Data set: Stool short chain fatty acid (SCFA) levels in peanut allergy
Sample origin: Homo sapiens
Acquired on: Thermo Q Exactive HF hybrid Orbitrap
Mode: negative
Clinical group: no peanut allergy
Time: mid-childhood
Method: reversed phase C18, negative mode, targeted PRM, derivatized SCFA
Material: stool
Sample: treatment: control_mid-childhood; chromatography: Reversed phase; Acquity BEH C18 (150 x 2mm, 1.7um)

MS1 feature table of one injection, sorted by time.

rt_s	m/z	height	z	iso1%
648	188.9326	3.7e3	-	-
648	297.0625	5.3e3	-	-
648	322.9141	4.2e3	-	-
648	436.1015	3.7e3	-	-
648	316.8914	4.2e3	-	-
648	369.8613	3.8e3	-	-
648	341.1430	5.0e3	-	-
648	345.8645	4.1e3	-	-
648	336.8562	4.0e3	-	-
649	157.8714	5.9e3	-	-
649	313.0696	5.1e3	-	-
649	213.9183	4.3e3	-	-
649	252.8834	3.9e3	-	-
649	330.9588	1.2e4	-	-
649	323.1505	4.6e3	-	-
649	482.2050	4.4e3	-	-
649	321.9428	4.3e3	-	-
650	235.9896	8.3e3	-	-
650	174.9961	5.9e3	-	-
650	248.9188	4.1e3	-	-
650	393.1358	3.9e3	-	-
650	312.8365	3.8e3	-	-
650	314.8510	3.8e3	-	-
650	390.1678	5.6e3	-	-
650	369.1207	5.1e3	-	-
650	473.1154	4.2e3	-	-
651	185.0426	4.7e3	-	-
651	160.8919	4.2e3	-	-
651	239.1288	3.7e3	-	-
651	483.3334	7.9e3	-	-
651	259.8561	4.2e3	-	-
651	150.9820	3.9e3	-	-
651	449.1505	6.1e3	-	-
651	201.9320	3.9e3	-	-
651	295.8820	3.7e3	-	-
652	299.1602	1.7e4	-	-
652	343.0798	8.8e3	-	-
652	157.8715	5.0e3	-	-
652	297.2433	8.1e3	-	-
652	272.0447	5.2e3	-	-
652	165.8937	4.4e3	-	-
652	351.9010	4.2e3	-	-
652	273.9236	4.2e3	-	-
652	257.8567	4.0e3	-	-
652	350.0608	2.0e4	-	-
652	299.0634	3.9e3	-	-
652	309.8798	3.7e3	-	-
652	241.1445	4.5e3	-	-
652	186.9334	3.9e3	-	-
652	409.1461	3.8e3	-	-
653	254.8922	4.3e3	-	-
653	284.9249	4.7e3	-	-
653	307.0802	2.2e4	-	-
653	419.1118	5.1e3	-	-
653	248.8908	4.0e3	-	-
653	351.1242	1.3e4	1	24
653	297.0615	9.2e3	-	-
653	305.1187	8.6e3	-	-
654	187.1334	1.2e4	-	-
654	464.2771	1.1e4	-	-
654	392.1273	6.1e3	-	-
654	157.8713	5.1e3	-	-
654	324.1396	8.1e3	-	-
655	278.1340	7.0e3	-	-
655	312.8593	3.9e3	-	-
655	239.1288	3.8e3	-	-
655	271.1918	4.5e3	-	-
655	340.1670	1.0e4	-	-
655	175.9680	4.4e3	-	-
656	365.8893	4.3e3	-	-
656	382.8617	3.8e3	-	-
656	346.1744	1.0e4	-	-
656	157.8715	6.7e3	-	-
656	481.0426	5.4e3	-	-
656	407.1514	4.6e3	-	-
657	183.0269	3.9e3	-	-
657	413.1587	1.6e4	-	-
657	448.1384	7.4e3	-	-
657	235.0976	4.9e3	-	-
657	226.9273	4.1e3	-	-
657	265.1424	1.9e4	-	-
657	392.1802	6.9e3	-	-
657	333.1365	6.7e3	-	-
657	314.1685	4.0e3	-	-
657	333.1300	4.8e3	-	-
